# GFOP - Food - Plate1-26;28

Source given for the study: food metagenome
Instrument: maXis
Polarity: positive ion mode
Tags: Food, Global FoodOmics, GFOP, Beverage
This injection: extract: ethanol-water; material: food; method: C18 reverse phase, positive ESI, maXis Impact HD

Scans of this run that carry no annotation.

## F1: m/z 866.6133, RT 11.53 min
strong (>30%): 866.610
medium (5-30%): 175.136 817.908 864.091 864.338 864.589 864.842
weak (<5%): 117.093 157.125 446.297 467.317 475.317 496.345 504.338 525.363 533.357 591.397 737.516 795.563 817.578 818.248 853.612

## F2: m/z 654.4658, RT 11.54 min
strong (>30%): 117.094 175.138 371.247 380.254 388.249 388.754 389.262 409.277 438.297 446.293 447.302 467.317 475.318 489.332 496.338 496.842 504.336 505.347 525.356 554.383 562.376 591.402

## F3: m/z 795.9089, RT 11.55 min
strong (>30%): 117.093 175.137 186.127 380.253 389.258 409.275 438.296 438.799 447.302 467.318 467.818 496.341 496.841 505.344 525.364 525.862 554.383 563.387 583.405 612.425 621.431 737.517

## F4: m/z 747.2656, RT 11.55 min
strong (>30%): 747.264
medium (5-30%): 117.094 175.135 233.179 380.255 409.273 438.294 447.300 467.319 467.816 496.336 525.357 539.310 554.386 554.886 583.398 687.454 703.233 703.486 703.736 737.519 745.502

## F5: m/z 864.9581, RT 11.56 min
strong (>30%): 117.092 157.126 175.136 388.251 446.295 467.319 475.314 475.818 496.337 496.844 504.337 504.840 505.342 525.360 533.359 554.380 562.381 583.405 591.398 621.429 737.516 817.915

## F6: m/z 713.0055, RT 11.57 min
strong (>30%): 99.082 175.137 380.252 389.249 409.275 431.282 438.296 438.801 447.295 467.316 467.821 496.341 496.841 505.335 525.363 554.386 563.382 583.403 621.427 639.407 650.433 679.463

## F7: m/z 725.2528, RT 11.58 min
strong (>30%): 725.251
medium (5-30%): 393.216 409.279 438.298 467.316 467.821 496.341 525.360 583.404
weak (<5%): 117.093 175.135 380.255 438.799 447.306 496.845 525.861 554.887 612.420 641.950 679.478 683.426 701.468

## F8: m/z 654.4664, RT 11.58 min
strong (>30%): 117.094 175.136 186.126 389.259 409.275 417.272 438.297 446.294 447.303 467.318 475.316 496.338 504.336 525.358 525.864 533.356 554.882 562.379 583.403 583.904 591.398 621.429

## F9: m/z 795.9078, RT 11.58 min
strong (>30%): 117.093 175.136 186.127 380.252 389.258 409.274 438.297 438.798 447.303 467.319 496.341 496.842 505.343 525.363 525.862 554.382 563.390 583.405 612.424 621.432 679.473 737.518

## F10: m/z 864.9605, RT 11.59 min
strong (>30%): 117.094 157.125 175.135 233.180 409.276 417.274 438.297 446.292 447.300 467.321 475.315 496.341 504.336 525.362 533.357 554.383 562.383 591.402 621.431 678.467 737.521 817.913

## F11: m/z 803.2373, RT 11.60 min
strong (>30%): 803.236
medium (5-30%): 409.275 438.297 467.319 496.340 525.361 554.383 583.407 737.520
weak (<5%): 117.093 380.253 389.260 438.800 447.303 467.821 496.842 505.345 525.863 554.883 583.906 679.476 795.561

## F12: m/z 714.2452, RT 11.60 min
strong (>30%): 714.244
medium (5-30%): 467.318 496.337 525.365
weak (<5%): 117.093 175.136 186.128 380.250 409.273 438.297 447.297 496.844 505.333 525.864 554.379 563.372 583.399 612.926 621.421 650.434 679.462 708.475

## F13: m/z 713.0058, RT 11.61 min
strong (>30%): 117.093 157.126 175.136 233.180 371.245 380.254 389.256 409.273 438.297 447.296 467.317 467.821 476.303 496.341 505.347 525.361 525.864 554.382 563.373 583.401 621.424 679.464

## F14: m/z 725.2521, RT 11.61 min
strong (>30%): 725.251
medium (5-30%): 117.093 393.217 438.297 467.318 496.341 525.361 554.385 554.885 583.405 585.386
weak (<5%): 380.251 447.300 467.818 527.339 583.908 612.425 614.404 641.448 672.450 683.434 701.473

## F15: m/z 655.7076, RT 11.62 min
strong (>30%): 655.706
medium (5-30%): 409.274 438.296 467.321 496.844 554.382 583.399
weak (<5%): 175.136 380.251 389.261 417.273 447.303 467.823 475.320 496.338 505.346 525.360 533.361 562.386 591.404 612.426 621.429

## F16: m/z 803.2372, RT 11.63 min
strong (>30%): 803.237
medium (5-30%): 409.275 438.297 467.319 496.340 525.362 554.382 583.405 795.560
weak (<5%): 117.094 380.253 438.799 447.302 467.820 496.842 505.345 525.863 563.388 612.426 621.432 679.474 737.519

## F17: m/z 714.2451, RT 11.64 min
strong (>30%): 714.244
medium (5-30%): 409.277 438.297 467.319 496.337 525.365 554.383
weak (<5%): 117.092 351.230 380.253 438.798 441.289 447.294 525.866 563.375 583.402 592.392 612.429 621.418 650.430 679.463 708.487

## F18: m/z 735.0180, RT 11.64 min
strong (>30%): 117.094 380.253 389.262 409.272 438.296 438.799 447.306 467.318 467.821 491.310 496.335 496.845 525.360 553.334 554.381 554.883 578.384 583.404 612.421 621.432 694.464 727.455

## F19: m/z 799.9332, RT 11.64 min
strong (>30%): 117.093 175.136 186.128 380.253 409.275 438.296 438.799 447.303 467.319 467.821 496.340 496.842 505.346 525.361 525.864 554.384 554.885 583.406 612.427 679.476 737.518 795.558

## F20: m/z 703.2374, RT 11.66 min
strong (>30%): 703.238
medium (5-30%): 117.093 175.137
weak (<5%): 115.078 389.250 409.277 431.288 438.295 446.296 453.303 467.321 489.332 496.339 505.345 525.363 540.362 547.370 570.380 583.404 598.412 612.421 613.419

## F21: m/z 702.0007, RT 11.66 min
strong (>30%): 117.093 233.180 380.253 409.276 431.293 432.281 438.296 454.290 467.320 475.315 484.662 496.341 504.340 518.358 525.361 541.361 554.378 577.385 583.402 599.409 612.425 657.443

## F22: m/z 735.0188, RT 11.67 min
strong (>30%): 117.093 389.255 409.273 431.944 438.298 467.319 496.340 520.333 525.363 525.864 549.363 554.384 554.881 583.406 607.398 612.427 641.448 665.447 694.464 714.237 714.495 727.460

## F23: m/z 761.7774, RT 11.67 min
strong (>30%): 761.775
medium (5-30%): 175.136 725.000 725.252 725.495 758.273 758.524 758.775
weak (<5%): 99.083 115.077 117.093 133.089 233.181 411.256 475.311 504.333 505.333 628.425 725.755 737.507 758.018 759.025

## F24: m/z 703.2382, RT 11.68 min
strong (>30%): 703.237
medium (5-30%): 438.295
weak (<5%): 87.047 99.081 117.093 175.137 367.230 389.258 409.277 409.780 467.318 487.333 489.335 496.342 512.335 525.364 526.353 541.358 570.378 583.405 612.434 679.478

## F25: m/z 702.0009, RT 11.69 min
strong (>30%): 117.093 157.127 175.136 186.129 371.249 389.253 409.279 438.297 447.304 454.295 460.311 467.314 489.331 496.330 504.338 505.343 512.339 525.360 541.358 554.384 570.378 599.402

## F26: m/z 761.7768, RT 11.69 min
strong (>30%): 761.776
medium (5-30%): 117.093 175.135 417.266 725.249 725.506 758.273 758.522 758.769
weak (<5%): 115.078 410.263 432.280 446.290 475.315 504.332 533.359 541.361 584.392 606.408 613.422 725.000 725.753

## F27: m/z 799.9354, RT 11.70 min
strong (>30%): 117.093 380.253 389.260 409.275 438.298 438.801 447.304 467.319 467.821 496.341 496.842 505.346 525.362 525.865 554.383 554.884 583.405 583.906 612.426 679.475 737.519 795.563

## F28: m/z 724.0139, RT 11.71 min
strong (>30%): 117.093 175.135 380.253 409.278 409.780 438.297 447.302 467.321 467.821 496.340 496.841 525.362 525.863 527.342 554.380 583.405 585.384 612.426 643.428 672.448 683.440 701.477

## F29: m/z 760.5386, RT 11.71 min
strong (>30%): 99.083 115.079 117.094 175.135 233.182 447.288 475.318 511.347 519.343 533.355 606.401 607.397 621.416 683.435 714.493 725.000 725.256 725.504 758.015 758.267 758.525 758.780

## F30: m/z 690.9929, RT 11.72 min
strong (>30%): 117.093 175.138 403.252 409.268 417.271 424.278 446.294 453.298 460.304 467.319 490.327 511.342 519.338 533.359 554.386 562.379 583.408 627.431 687.467 687.665 687.864 688.732

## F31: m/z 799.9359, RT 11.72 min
strong (>30%): 117.093 380.255 409.276 409.778 438.297 438.801 447.302 467.320 467.821 496.343 496.844 505.346 525.363 525.865 554.385 554.887 583.406 583.907 612.427 679.478 737.521 795.562

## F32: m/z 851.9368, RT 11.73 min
strong (>30%): 851.936
medium (5-30%): 117.093 438.298 496.341 802.902 803.236 803.575
weak (<5%): 175.138 395.262 409.277 424.279 447.301 453.305 453.805 467.321 482.324 496.843 511.344 525.365 540.366 583.404 598.410

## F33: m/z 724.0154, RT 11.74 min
strong (>30%): 117.093 186.127 380.255 389.261 393.221 409.276 438.296 440.280 467.320 467.823 496.345 496.849 505.344 525.363 554.383 554.887 583.409 614.406 625.394 643.421 685.455 703.491

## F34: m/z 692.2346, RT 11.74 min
strong (>30%): 692.233
weak (<5%): 117.094 175.135 409.277 438.298 446.296 447.302 460.312 461.302 467.321 475.312 482.321 496.337 504.332 525.361 525.864 533.359 540.366 554.387 583.406 598.414 667.445

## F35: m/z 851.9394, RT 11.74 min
strong (>30%): 851.939
medium (5-30%): 467.320 496.340 802.906 803.240 803.578
weak (<5%): 117.093 157.125 380.256 395.259 409.276 424.283 438.299 453.305 482.326 511.346 525.365 540.369 627.432 737.521 795.568 803.905

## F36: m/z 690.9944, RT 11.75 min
strong (>30%): 117.094 366.238 381.245 403.258 409.277 417.270 424.282 439.292 446.291 447.304 461.313 467.319 475.321 489.334 490.325 496.339 525.865 548.375 577.384 606.409 612.429 687.473

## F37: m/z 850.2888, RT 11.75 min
strong (>30%): 117.093 157.125 175.136 395.265 409.276 424.283 438.302 453.306 467.318 467.821 482.324 496.341 496.839 511.345 540.368 554.386 569.396 598.415 627.432 802.903 803.238 803.573

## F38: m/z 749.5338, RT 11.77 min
strong (>30%): 117.094 714.243 714.499 747.022 747.266 747.521 747.774 748.017
medium (5-30%): 115.078 133.090 157.127 177.120 417.271 432.282 454.301 475.317 555.376 562.385 563.374 591.404 642.448 714.000

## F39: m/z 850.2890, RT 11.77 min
strong (>30%): 117.093 157.125 175.137 380.254 395.260 409.279 424.285 438.298 453.302 467.319 482.325 496.342 511.349 525.365 540.369 569.395 583.407 598.414 737.526 802.906 803.236 803.573

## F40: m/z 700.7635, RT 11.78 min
strong (>30%): 117.095 380.253 409.276 425.275 438.299 447.306 454.294 467.319 467.820 496.342 512.341 525.359 525.863 541.361 554.386 583.405 599.400 612.428 628.424 641.450 657.443 686.470

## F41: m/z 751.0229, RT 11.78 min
strong (>30%): 751.024
medium (5-30%): 117.093 175.137 417.275 468.308 475.324 482.320 713.996 714.249 714.500 714.747 747.274 747.522 747.772
weak (<5%): 133.089 497.340 526.355 606.408 606.915 620.427 736.014 736.516

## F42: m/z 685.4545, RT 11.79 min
strong (>30%): 685.452
weak (<5%): 87.046 108.089 115.078 117.094 157.126 175.139 186.130 380.259 389.258 409.278 447.306 453.306 467.321 487.339 496.342 554.372 591.402 609.414 681.463 681.723 681.975

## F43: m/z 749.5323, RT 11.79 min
strong (>30%): 117.094 175.137 233.179 410.267 417.272 453.307 591.401 613.419 713.988 714.244 714.500 747.011 747.271 747.517 747.775
medium (5-30%): 446.299 468.324 490.325 504.336 555.875 563.379 657.447

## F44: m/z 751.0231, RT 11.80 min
strong (>30%): 751.021
medium (5-30%): 175.137 446.296 628.428 714.001 714.250 714.496 747.271 747.767
weak (<5%): 117.095 177.116 432.280 461.302 482.324 490.327 497.337 504.340 512.341 613.414 685.467 736.513 747.525

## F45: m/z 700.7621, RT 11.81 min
strong (>30%): 117.093 380.256 409.276 425.276 438.296 447.304 454.299 467.321 483.320 484.659 496.342 512.338 525.367 525.868 541.364 554.384 554.888 583.404 583.914 599.401 628.421 657.447

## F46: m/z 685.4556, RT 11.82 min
strong (>30%): 685.455
medium (5-30%): 117.094 175.138 233.179 380.254 409.279 438.299 438.807 469.983 496.344 606.423 679.476 681.728 681.983 682.223
weak (<5%): 108.089 371.253 446.294 447.309 504.334 511.348 545.379

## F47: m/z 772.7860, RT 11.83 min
strong (>30%): 772.786
medium (5-30%): 117.094 438.301 467.324 496.344 554.388
weak (<5%): 380.256 431.285 489.332 496.844 505.348 519.342 525.302 583.349 612.428 634.945 663.462 679.479 699.435 738.504 757.473 761.520

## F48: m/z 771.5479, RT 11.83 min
strong (>30%): 99.083 115.077 117.094 157.107 175.135 233.181 409.280 438.298 447.306 467.320 496.344 525.370 525.869 547.378 583.403 593.375 627.433 651.429 737.514 750.767 751.016 751.276

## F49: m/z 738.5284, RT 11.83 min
strong (>30%): 736.009 736.260 736.514 736.764
medium (5-30%): 117.093 157.127 175.135 374.242 389.257 417.273 475.319 497.331 504.340 519.345 526.355 533.364 577.399 702.984 703.245 725.006 725.261 737.012

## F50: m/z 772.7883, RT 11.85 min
strong (>30%): 772.788
medium (5-30%): 117.094 467.319 496.347 496.847 525.369
weak (<5%): 115.079 175.136 233.180 351.231 409.276 438.302 460.313 480.974 525.865 554.381 583.345 583.407 612.424 612.931 757.480 762.027

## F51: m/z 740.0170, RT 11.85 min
strong (>30%): 740.018
medium (5-30%): 117.092 175.138 453.300 475.316 526.355 577.394 613.423 702.993 703.239 703.488 703.737 724.999 725.255 725.499 736.265 736.513 736.760 737.013
weak (<5%): 439.287 504.340 533.360

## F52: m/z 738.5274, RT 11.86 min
strong (>30%): 736.014 736.259 736.515 736.765 737.013
medium (5-30%): 117.093 175.138 388.254 438.305 439.288 446.296 504.348 526.352 533.361 555.380 577.392 613.418 703.237 725.012 725.264 725.501 735.523

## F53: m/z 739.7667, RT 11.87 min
strong (>30%): 739.768
medium (5-30%): 99.082 117.095 403.261 417.274 446.297 548.373 562.384 606.411 635.434 702.993 703.241 703.485 707.495 725.508 736.014 736.259 736.516 736.769 737.012 737.261
weak (<5%): 555.380

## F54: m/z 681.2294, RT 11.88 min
strong (>30%): 681.228
medium (5-30%): 117.093 175.138 380.255 409.279 447.303 467.322 505.347 678.468 678.660 679.474
weak (<5%): 438.299 496.344 518.355 525.367 526.350 554.388 554.885 555.378 563.389 584.407 678.855

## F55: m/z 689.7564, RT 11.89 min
strong (>30%): 686.821 687.154 687.487
medium (5-30%): 117.093 175.137 351.233 403.262 409.282 431.288 438.296 467.323 496.340 519.349 525.365 525.865 548.367 554.385 577.389 606.414 612.433 621.438 687.824

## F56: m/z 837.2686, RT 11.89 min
strong (>30%): 837.265
medium (5-30%): 117.094 175.137 431.294 438.297 460.314 467.322 489.335 496.339 518.359 547.378 794.797
weak (<5%): 409.281 489.837 525.364 583.404 612.429 634.443 794.550 795.558 820.317 820.567

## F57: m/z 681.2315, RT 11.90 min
strong (>30%): 681.229
medium (5-30%): 117.093 438.298 438.806 447.302 467.325 496.338 505.346 525.370 583.407 584.398
weak (<5%): 175.138 380.257 389.266 409.279 424.285 468.317 518.351 526.358 554.888 563.397 679.474

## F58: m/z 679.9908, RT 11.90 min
strong (>30%): 117.095 351.227 380.258 409.276 431.296 438.303 439.301 447.308 467.331 496.343 497.338 505.349 518.356 525.366 526.354 554.386 555.384 583.407 584.406 621.439 677.469 678.464

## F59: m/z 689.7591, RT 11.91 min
strong (>30%): 686.822 687.153 687.487
medium (5-30%): 117.093 175.137 371.253 380.260 409.278 431.288 438.300 467.321 490.330 496.342 505.352 525.364 525.862 554.388 577.391 606.409 609.396 679.480 687.823

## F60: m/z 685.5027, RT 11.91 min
strong (>30%): 117.093 233.185 380.257 409.275 438.298 447.309 461.306 467.321 496.346 505.347 519.346 525.369 554.381 679.482 681.732 681.980 682.228
medium (5-30%): 108.088 157.128 432.278 490.328 563.391

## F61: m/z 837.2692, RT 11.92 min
strong (>30%): 837.266
medium (5-30%): 489.335 547.381 554.387 795.057 798.562
weak (<5%): 117.095 380.256 409.278 431.293 438.297 460.311 467.314 467.823 496.345 496.844 518.356 525.365 547.883 605.423 737.527 820.562

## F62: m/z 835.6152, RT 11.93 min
strong (>30%): 117.093 175.137 233.183 375.249 402.270 409.280 431.293 438.302 460.314 467.323 489.335 496.345 518.360 525.368 547.376 605.416 798.057 820.320 831.577 831.831 832.082 832.325

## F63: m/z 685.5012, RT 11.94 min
strong (>30%): 117.095 389.264 438.303 467.321 681.733 681.985 682.233 682.482
medium (5-30%): 313.207 351.234 380.256 409.283 409.781 447.306 461.302 496.342 518.358 525.363 554.388 583.412 621.435 681.474
